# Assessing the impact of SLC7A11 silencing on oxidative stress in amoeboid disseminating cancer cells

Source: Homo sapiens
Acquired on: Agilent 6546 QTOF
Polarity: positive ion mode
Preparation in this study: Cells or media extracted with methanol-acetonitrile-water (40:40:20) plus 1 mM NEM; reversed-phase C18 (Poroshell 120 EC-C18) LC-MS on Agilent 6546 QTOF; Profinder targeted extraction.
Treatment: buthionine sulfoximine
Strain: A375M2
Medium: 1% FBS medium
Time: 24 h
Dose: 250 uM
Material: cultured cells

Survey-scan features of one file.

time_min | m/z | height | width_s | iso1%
11.21 | 182.189 | 8.2e3 | 4 | -
11.23 | 787.423 | 2.4e4 | 7 | 65
11.23 | 530.959 | 1.0e4 | 12 | 71
11.23 | 533.302 | 9.4e3 | 9 | -
11.23 | 784.945 | 8.6e3 | 14 | 122
11.25 | 532.612 | 1.8e4 | 7 | 102
11.25 | 258.880 | 7.1e3 | 31 | -
11.25 | 386.135 | 6.5e3 | 4 | -
11.25 | 102.942 | 6.5e3 | 41 | -
11.25 | 1051.296 | 6.2e3 | 4 | -
11.26 | 337.134 | 1.1e4 | 7 | -
11.26 | 545.636 | 8.2e3 | 11 | 77
11.26 | 196.915 | 7.9e3 | 19 | -
11.26 | 853.464 | 5.9e3 | 12 | -
11.28 | 547.287 | 1.8e4 | 6 | 83
11.28 | 809.435 | 1.3e4 | 7 | 88
11.28 | 429.141 | 8.8e3 | 8 | -
11.28 | 450.807 | 6.0e3 | 30 | -
11.30 | 806.958 | 6.2e3 | 14 | 103
11.31 | 561.963 | 1.2e4 | 7 | 63
11.31 | 304.885 | 5.9e3 | 28 | -
11.33 | 611.320 | 1.8e4 | 5 | 34
11.33 | 304.152 | 1.2e4 | 5 | -
11.33 | 831.448 | 8.8e3 | 13 | 81
11.33 | 560.304 | 7.7e3 | 4 | -
11.33 | 606.365 | 6.8e3 | 4 | -
11.35 | 576.638 | 9.4e3 | 5 | 65
11.36 | 318.140 | 2.2e4 | 5 | -
11.36 | 304.209 | 2.1e4 | 4 | -
11.36 | 396.895 | 6.4e3 | 34 | -
11.38 | 128.025 | 1.8e4 | 20 | -
11.40 | 271.149 | 6.1e3 | 12 | -
11.43 | 177.101 | 4.3e4 | 5 | -
11.43 | 263.119 | 3.9e4 | 5 | 18
11.43 | 114.036 | 3.3e4 | 5 | -
11.43 | 217.062 | 2.8e4 | 6 | -
11.43 | 136.074 | 1.9e4 | 6 | -
11.43 | 100.038 | 1.5e4 | 5 | -
11.43 | 567.023 | 1.4e4 | 6 | -
11.43 | 347.079 | 1.3e4 | 5 | -
11.43 | 397.076 | 9.7e3 | 5 | -
11.43 | 113.028 | 7.9e3 | 6 | -
11.43 | 191.083 | 7.6e3 | 5 | -
11.43 | 573.036 | 7.4e3 | 5 | -
11.43 | 130.022 | 7.2e3 | 19 | -
11.43 | 275.136 | 6.2e3 | 5 | -
11.45 | 214.926 | 1.1e4 | 11 | -
11.45 | 164.051 | 8.1e3 | 6 | -
11.46 | 382.180 | 9.1e3 | 4 | -
11.46 | 317.191 | 5.8e3 | 13 | -
11.48 | 360.198 | 1.6e4 | 5 | -
11.48 | 846.462 | 8.8e3 | 4 | -
11.48 | 279.129 | 7.2e3 | 9 | -
11.48 | 287.144 | 6.0e3 | 12 | -
11.50 | 374.106 | 1.6e4 | 5 | -
11.50 | 321.128 | 1.0e4 | 4 | -
11.50 | 368.096 | 1.0e4 | 4 | -
11.51 | 130.064 | 4.3e4 | 5 | -
11.51 | 143.072 | 4.1e4 | 5 | -
11.51 | 115.053 | 3.4e4 | 5 | -
11.51 | 117.056 | 2.7e4 | 5 | -
11.51 | 170.058 | 2.2e4 | 5 | -
11.51 | 142.064 | 2.2e4 | 5 | -
11.51 | 313.117 | 2.0e4 | 8 | 22
11.51 | 544.051 | 1.2e4 | 4 | -
11.51 | 199.069 | 1.1e4 | 4 | -
11.55 | 375.038 | 1.0e4 | 8 | -
11.58 | 181.095 | 2.6e4 | 5 | -
11.58 | 371.122 | 2.4e4 | 5 | -
11.58 | 303.134 | 6.8e3 | 4 | -
11.60 | 229.139 | 6.4e3 | 6 | -
11.61 | 323.158 | 1.0e4 | 4 | -
11.65 | 398.075 | 4.2e4 | 6 | 21
11.65 | 287.067 | 3.6e4 | 6 | -
11.65 | 332.124 | 3.1e4 | 6 | -
11.65 | 155.080 | 2.9e4 | 6 | -
11.65 | 235.073 | 2.5e4 | 6 | -
11.65 | 218.046 | 1.7e4 | 6 | -
11.65 | 169.096 | 1.4e4 | 6 | -
11.65 | 574.029 | 1.4e4 | 5 | -
11.65 | 719.229 | 7.1e3 | 4 | -
11.66 | 321.128 | 9.4e3 | 5 | -
11.66 | 566.841 | 7.6e3 | 20 | -
11.70 | 143.072 | 4.1e4 | 5 | -
11.70 | 115.053 | 3.9e4 | 5 | -
11.70 | 368.097 | 3.1e4 | 5 | -
11.70 | 170.058 | 2.3e4 | 5 | -
11.70 | 142.064 | 2.2e4 | 5 | -
11.70 | 199.070 | 2.0e4 | 5 | -
11.70 | 544.051 | 1.3e4 | 4 | -
11.70 | 105.069 | 9.9e3 | 4 | -
11.70 | 527.019 | 8.5e3 | 4 | -
11.70 | 329.154 | 6.9e3 | 4 | -
11.71 | 263.137 | 4.1e4 | 5 | 20
11.71 | 374.105 | 3.9e4 | 5 | -
11.71 | 146.095 | 3.9e4 | 5 | -
11.71 | 131.048 | 2.9e4 | 5 | -
11.71 | 107.048 | 2.6e4 | 5 | -
11.71 | 505.040 | 2.6e4 | 5 | -
11.71 | 129.068 | 2.0e4 | 5 | -
11.71 | 105.043 | 1.7e4 | 5 | -
11.71 | 329.079 | 1.3e4 | 4 | -
11.71 | 104.056 | 1.2e4 | 4 | -
11.71 | 102.045 | 1.2e4 | 5 | -
11.71 | 143.080 | 1.0e4 | 5 | -
11.71 | 681.002 | 8.0e3 | 4 | -
11.73 | 172.074 | 2.1e4 | 5 | -
11.73 | 149.058 | 1.6e4 | 5 | -
11.73 | 192.100 | 1.3e4 | 5 | -
11.86 | 243.085 | 8.1e3 | 4 | -
11.90 | 722.309 | 2.5e4 | 5 | -
11.93 | 349.139 | 3.2e4 | 6 | -
11.93 | 776.411 | 1.6e4 | 4 | 78
11.95 | 371.121 | 2.8e4 | 6 | -
11.95 | 181.095 | 1.8e4 | 4 | -
12.01 | 387.100 | 1.4e4 | 4 | -
12.03 | 1120.594 | 6.8e3 | 4 | -
12.05 | 324.047 | 1.9e4 | 5 | -
12.05 | 1200.202 | 7.8e3 | 5 | -
12.05 | 1200.350 | 7.6e3 | 7 | -
12.05 | 1121.715 | 7.4e3 | 5 | -
12.05 | 1200.416 | 6.9e3 | 5 | -
12.06 | 1120.452 | 6.9e3 | 6 | -
12.06 | 1120.193 | 6.9e3 | 6 | 125
12.06 | 1051.735 | 6.8e3 | 7 | -
12.08 | 1210.707 | 8.1e3 | 4 | -
12.08 | 1059.620 | 7.5e3 | 5 | -
12.10 | 162.126 | 2.0e4 | 4 | -
12.10 | 1128.600 | 8.1e3 | 5 | -
12.10 | 1128.663 | 7.7e3 | 7 | -
12.10 | 1209.204 | 7.6e3 | 6 | -
12.10 | 1209.423 | 7.2e3 | 5 | -
12.10 | 1059.499 | 6.6e3 | 5 | -
12.10 | 1210.985 | 5.9e3 | 5 | -
12.11 | 1209.278 | 8.7e3 | 7 | -
12.11 | 1058.242 | 6.9e3 | 6 | -
12.11 | 1130.119 | 6.7e3 | 8 | -
12.11 | 1128.717 | 6.4e3 | 7 | -
12.16 | 364.146 | 2.0e4 | 6 | -
12.16 | 277.112 | 7.7e3 | 4 | -
12.18 | 195.110 | 2.3e4 | 5 | -
12.20 | 192.099 | 8.3e3 | 4 | -
12.21 | 146.094 | 3.5e4 | 6 | -
12.21 | 117.056 | 2.8e4 | 6 | -
12.21 | 263.136 | 2.4e4 | 6 | -
12.21 | 172.073 | 2.3e4 | 6 | -
12.21 | 129.068 | 2.0e4 | 6 | -
12.21 | 505.038 | 2.0e4 | 6 | -
12.21 | 625.214 | 1.6e4 | 4 | -
12.21 | 131.047 | 1.5e4 | 5 | -
12.21 | 105.043 | 1.4e4 | 6 | -
12.21 | 107.048 | 1.4e4 | 6 | -
12.21 | 329.080 | 1.3e4 | 5 | -
12.21 | 203.115 | 1.3e4 | 5 | -
12.21 | 217.131 | 1.2e4 | 4 | -
12.21 | 619.200 | 1.1e4 | 4 | -
12.21 | 603.232 | 1.1e4 | 4 | -
12.21 | 102.045 | 1.0e4 | 5 | -
12.21 | 104.056 | 1.0e4 | 4 | -
12.21 | 144.079 | 8.9e3 | 5 | -
12.21 | 372.148 | 6.6e3 | 4 | -
12.21 | 130.071 | 6.5e3 | 4 | -
12.21 | 527.017 | 6.4e3 | 5 | -
12.21 | 681.000 | 6.1e3 | 5 | -
12.23 | 700.169 | 1.2e4 | 4 | -
12.23 | 128.060 | 8.0e3 | 4 | -
12.31 | 934.687 | 7.0e3 | 8 | -
12.31 | 934.759 | 6.6e3 | 13 | -
12.31 | 934.606 | 5.8e3 | 8 | -
12.33 | 1012.485 | 6.5e3 | 6 | -
12.33 | 1012.568 | 6.5e3 | 9 | -
12.33 | 1012.653 | 5.8e3 | 17 | -
12.36 | 331.205 | 2.0e4 | 12 | -
12.36 | 876.922 | 8.1e3 | 17 | -
12.36 | 944.226 | 7.0e3 | 16 | -
12.36 | 1023.156 | 6.7e3 | 17 | -
12.38 | 818.730 | 6.2e3 | 12 | -
12.40 | 876.995 | 8.2e3 | 19 | -
12.40 | 944.307 | 7.5e3 | 12 | -
12.40 | 877.207 | 6.7e3 | 12 | -
12.40 | 878.495 | 6.6e3 | 7 | -
12.41 | 700.169 | 1.5e4 | 5 | -
12.41 | 944.377 | 9.8e3 | 16 | -
12.41 | 877.065 | 8.7e3 | 16 | -
12.41 | 1227.488 | 8.4e3 | 10 | -
12.41 | 1022.908 | 7.9e3 | 17 | -
12.41 | 944.455 | 7.3e3 | 13 | -
12.41 | 877.131 | 6.8e3 | 11 | -
12.41 | 876.850 | 6.7e3 | 10 | 88
12.41 | 1024.913 | 6.6e3 | 7 | -
12.41 | 945.997 | 6.3e3 | 12 | -
12.41 | 946.058 | 6.2e3 | 6 | -
12.41 | 1227.590 | 6.1e3 | 6 | -
12.41 | 916.455 | 6.1e3 | 7 | -
12.41 | 878.555 | 6.1e3 | 7 | -
12.41 | 936.599 | 6.0e3 | 12 | -
12.41 | 945.841 | 5.9e3 | 7 | -
12.41 | 878.632 | 5.9e3 | 12 | -
12.43 | 477.261 | 1.0e4 | 4 | -
12.43 | 140.948 | 7.1e3 | 32 | -
12.43 | 1227.290 | 6.8e3 | 7 | -
12.43 | 877.140 | 6.7e3 | 6 | -
12.43 | 1037.495 | 6.1e3 | 7 | -
12.45 | 1022.988 | 8.5e3 | 14 | -
12.45 | 1116.172 | 7.8e3 | 13 | -
12.45 | 1023.072 | 6.9e3 | 17 | -
12.45 | 992.741 | 6.6e3 | 10 | -
12.45 | 878.566 | 6.5e3 | 15 | -
12.45 | 1035.159 | 6.1e3 | 13 | -
12.46 | 926.148 | 7.7e3 | 10 | -
12.46 | 946.156 | 7.7e3 | 7 | -
12.46 | 1024.745 | 7.6e3 | 14 | -
12.46 | 827.062 | 7.3e3 | 5 | -
12.46 | 1024.901 | 7.3e3 | 12 | -
12.46 | 946.145 | 6.8e3 | 9 | -
12.46 | 944.293 | 6.5e3 | 13 | -
12.46 | 886.008 | 6.3e3 | 8 | -
12.46 | 946.218 | 5.9e3 | 9 | -
12.48 | 377.214 | 1.0e4 | 4 | -
12.48 | 1115.895 | 7.8e3 | 14 | -
12.48 | 954.155 | 6.7e3 | 14 | -
12.48 | 868.064 | 6.5e3 | 15 | -
12.48 | 1033.825 | 6.1e3 | 9 | -
12.50 | 955.679 | 7.8e3 | 13 | -
12.50 | 944.534 | 7.7e3 | 16 | -
12.50 | 946.074 | 7.4e3 | 14 | -
12.50 | 953.997 | 7.2e3 | 19 | -
12.50 | 926.297 | 7.0e3 | 6 | -
12.50 | 944.682 | 6.9e3 | 12 | -
12.50 | 955.613 | 6.6e3 | 16 | -
12.50 | 1037.573 | 6.0e3 | 10 | -
12.51 | 1003.162 | 1.3e4 | 13 | -
12.51 | 521.287 | 1.0e4 | 4 | -
12.51 | 885.857 | 7.9e3 | 6 | -
12.51 | 1003.073 | 7.5e3 | 12 | 119
12.51 | 1203.689 | 7.3e3 | 10 | -
12.51 | 953.917 | 7.2e3 | 13 | -
12.51 | 1094.085 | 6.6e3 | 15 | -
12.51 | 955.692 | 6.4e3 | 6 | -
12.51 | 1240.094 | 6.2e3 | 10 | -
12.51 | 1127.446 | 6.1e3 | 12 | -
12.51 | 1002.914 | 6.1e3 | 5 | 146
12.51 | 955.760 | 5.9e3 | 11 | -
12.53 | 482.266 | 1.1e4 | 4 | -
12.53 | 460.284 | 1.1e4 | 4 | -
12.53 | 1094.167 | 7.5e3 | 7 | -
12.53 | 925.836 | 6.5e3 | 7 | -
12.55 | 318.138 | 3.0e4 | 6 | -
12.55 | 926.224 | 7.5e3 | 12 | -
12.55 | 1005.072 | 7.2e3 | 5 | -
12.55 | 925.921 | 7.1e3 | 4 | -
12.55 | 1033.414 | 6.9e3 | 11 | -
12.55 | 954.072 | 6.9e3 | 12 | -
12.56 | 294.182 | 1.6e4 | 4 | -
12.56 | 926.072 | 8.7e3 | 9 | -
12.56 | 1013.330 | 8.1e3 | 11 | 74
12.56 | 925.997 | 7.8e3 | 11 | -
12.56 | 1002.992 | 7.4e3 | 10 | 107
12.56 | 1003.254 | 6.9e3 | 10 | -
12.56 | 1033.665 | 6.8e3 | 14 | -
12.56 | 1003.496 | 6.5e3 | 7 | -
12.56 | 1094.351 | 6.2e3 | 8 | -
12.56 | 1013.676 | 6.2e3 | 7 | -
12.56 | 1035.415 | 5.9e3 | 15 | -
12.58 | 190.083 | 2.2e4 | 4 | -
12.58 | 935.612 | 9.6e3 | 11 | -
12.58 | 322.175 | 8.7e3 | 4 | -
12.58 | 1013.578 | 8.4e3 | 12 | 94
12.58 | 885.924 | 7.3e3 | 12 | -
12.58 | 887.708 | 6.9e3 | 6 | -
12.58 | 935.761 | 6.6e3 | 13 | -
12.58 | 1033.495 | 6.3e3 | 10 | -
12.60 | 372.148 | 3.0e4 | 6 | -
12.60 | 350.167 | 8.2e3 | 11 | -
12.60 | 935.689 | 8.2e3 | 13 | -
12.60 | 935.533 | 7.7e3 | 9 | -
12.60 | 1013.748 | 6.7e3 | 12 | -
12.60 | 1023.325 | 5.9e3 | 24 | -
12.60 | 944.382 | 5.8e3 | 8 | -
12.61 | 443.185 | 2.9e4 | 6 | -
12.61 | 387.194 | 1.1e4 | 4 | -
12.61 | 1024.425 | 9.3e3 | 6 | 120
12.61 | 1013.499 | 9.1e3 | 11 | -
12.61 | 945.308 | 9.1e3 | 16 | -
12.61 | 935.923 | 8.1e3 | 7 | -
12.61 | 1013.420 | 7.7e3 | 9 | -
12.61 | 1027.134 | 7.7e3 | 7 | -
12.61 | 1035.320 | 6.9e3 | 8 | -
12.63 | 1136.258 | 2.6e4 | 11 | -
12.63 | 1022.535 | 2.4e4 | 12 | -
12.63 | 243.276 | 2.4e4 | 6 | -
12.63 | 929.484 | 1.6e4 | 9 | -
12.63 | 929.758 | 1.5e4 | 11 | -
12.63 | 1024.836 | 1.4e4 | 13 | -
12.63 | 1136.481 | 1.3e4 | 13 | -
12.63 | 929.848 | 1.1e4 | 16 | -
12.63 | 1460.051 | 1.0e4 | 5 | -
12.63 | 1024.641 | 1.0e4 | 17 | -
12.63 | 1140.810 | 9.9e3 | 16 | -
12.63 | 1135.588 | 9.5e3 | 18 | 106
12.63 | 931.483 | 9.0e3 | 6 | -
12.63 | 1138.608 | 8.8e3 | 10 | -
12.63 | 1485.462 | 8.7e3 | 9 | -
12.63 | 1026.232 | 8.6e3 | 13 | 85
12.63 | 931.576 | 8.3e3 | 12 | -
12.63 | 935.843 | 8.3e3 | 11 | -
12.63 | 945.474 | 7.3e3 | 10 | -
12.63 | 1282.657 | 7.1e3 | 6 | 110
12.63 | 1138.910 | 7.0e3 | 7 | -
12.63 | 1140.911 | 6.6e3 | 15 | -
12.63 | 947.843 | 6.5e3 | 10 | -
12.63 | 1140.369 | 6.5e3 | 5 | 164
12.63 | 1105.540 | 6.5e3 | 10 | -
12.63 | 949.294 | 6.4e3 | 17 | -
12.63 | 1044.321 | 6.2e3 | 7 | -
12.63 | 945.231 | 6.0e3 | 6 | -
12.63 | 1026.324 | 5.8e3 | 7 | -
12.65 | 1022.333 | 2.5e4 | 10 | 73
12.65 | 1022.634 | 2.4e4 | 11 | -
12.65 | 1135.812 | 2.4e4 | 12 | -
12.65 | 1022.231 | 1.7e4 | 11 | 124
12.65 | 1024.628 | 1.7e4 | 9 | -
12.65 | 1024.825 | 1.6e4 | 9 | -
12.65 | 1138.366 | 1.4e4 | 10 | -
12.65 | 1138.256 | 1.4e4 | 9 | -
12.65 | 1138.590 | 1.3e4 | 10 | -
12.65 | 1460.329 | 1.3e4 | 11 | -
12.65 | 1460.468 | 1.2e4 | 10 | -
12.65 | 1299.909 | 1.2e4 | 11 | -
12.65 | 929.391 | 1.1e4 | 11 | -
12.65 | 1155.699 | 1.1e4 | 11 | -
12.65 | 1460.755 | 1.1e4 | 9 | -
12.65 | 1280.663 | 1.1e4 | 12 | -
12.65 | 1138.811 | 1.0e4 | 11 | -
12.65 | 1023.032 | 1.0e4 | 8 | -
12.65 | 1013.662 | 9.8e3 | 8 | -
12.65 | 1042.430 | 9.6e3 | 6 | -
12.65 | 1302.656 | 9.4e3 | 5 | -
12.65 | 931.669 | 9.2e3 | 8 | -
12.65 | 945.759 | 9.2e3 | 6 | -
12.65 | 1485.325 | 9.1e3 | 8 | -
12.65 | 1024.435 | 8.8e3 | 19 | 126
12.65 | 1158.022 | 8.3e3 | 8 | -
12.65 | 1459.905 | 8.1e3 | 11 | -
12.65 | 931.396 | 6.8e3 | 8 | -
12.65 | 1162.248 | 6.8e3 | 7 | -
12.65 | 1302.529 | 6.8e3 | 8 | -
12.65 | 1155.247 | 6.8e3 | 14 | 174
12.65 | 1158.363 | 6.7e3 | 10 | -
12.65 | 1283.271 | 6.7e3 | 4 | -
12.65 | 1141.133 | 6.4e3 | 7 | -
12.65 | 1281.038 | 6.3e3 | 6 | -
12.65 | 1300.287 | 6.2e3 | 11 | -
12.65 | 933.479 | 6.0e3 | 5 | -
12.65 | 1141.254 | 5.9e3 | 8 | -
12.65 | 1105.724 | 5.8e3 | 8 | -
12.66 | 1277.913 | 3.2e4 | 9 | -
12.66 | 1277.788 | 3.0e4 | 8 | -
12.66 | 1022.432 | 2.8e4 | 10 | -
12.66 | 929.667 | 2.0e4 | 11 | -
12.66 | 1278.286 | 1.9e4 | 8 | -
12.66 | 1135.703 | 1.9e4 | 10 | 157
12.66 | 929.576 | 1.8e4 | 10 | -
12.66 | 1277.535 | 1.6e4 | 8 | 149
12.66 | 1024.732 | 1.6e4 | 13 | -
12.66 | 1024.533 | 1.4e4 | 11 | -
12.66 | 1138.699 | 1.3e4 | 10 | -
12.66 | 1460.185 | 1.3e4 | 12 | -
12.66 | 1299.772 | 1.3e4 | 8 | -
12.66 | 929.941 | 1.2e4 | 13 | -
12.66 | 1299.657 | 1.1e4 | 11 | -
12.66 | 1299.784 | 1.1e4 | 6 | -
12.66 | 1460.039 | 1.1e4 | 10 | -
12.66 | 1280.538 | 9.2e3 | 16 | -
12.66 | 1299.529 | 8.7e3 | 4 | 141
12.66 | 1042.330 | 8.2e3 | 9 | -
12.66 | 1299.673 | 7.8e3 | 11 | 109
12.66 | 1278.528 | 7.8e3 | 6 | -
12.66 | 931.844 | 7.7e3 | 9 | -
12.66 | 1042.521 | 7.5e3 | 7 | -
12.66 | 1277.416 | 7.3e3 | 13 | -
12.66 | 1157.806 | 6.9e3 | 18 | 112
12.66 | 1155.918 | 6.9e3 | 5 | -
12.66 | 945.668 | 6.7e3 | 5 | -
12.66 | 1159.807 | 6.5e3 | 13 | -
12.66 | 930.038 | 6.4e3 | 8 | -
12.66 | 1039.831 | 6.3e3 | 14 | 172
12.66 | 1140.255 | 6.1e3 | 19 | 124
12.66 | 1282.405 | 6.0e3 | 6 | 111
12.66 | 1044.119 | 5.9e3 | 4 | -
12.68 | 1135.925 | 2.8e4 | 11 | -
12.68 | 1277.662 | 2.1e4 | 7 | 102
12.68 | 1138.479 | 1.3e4 | 10 | -
12.68 | 1460.485 | 1.2e4 | 11 | -
12.68 | 1155.364 | 1.2e4 | 10 | -
12.68 | 1022.936 | 1.1e4 | 13 | -
12.68 | 1278.423 | 1.1e4 | 10 | -
12.68 | 1460.615 | 9.6e3 | 12 | -
12.68 | 1037.327 | 8.9e3 | 5 | -
12.68 | 929.302 | 8.9e3 | 10 | -
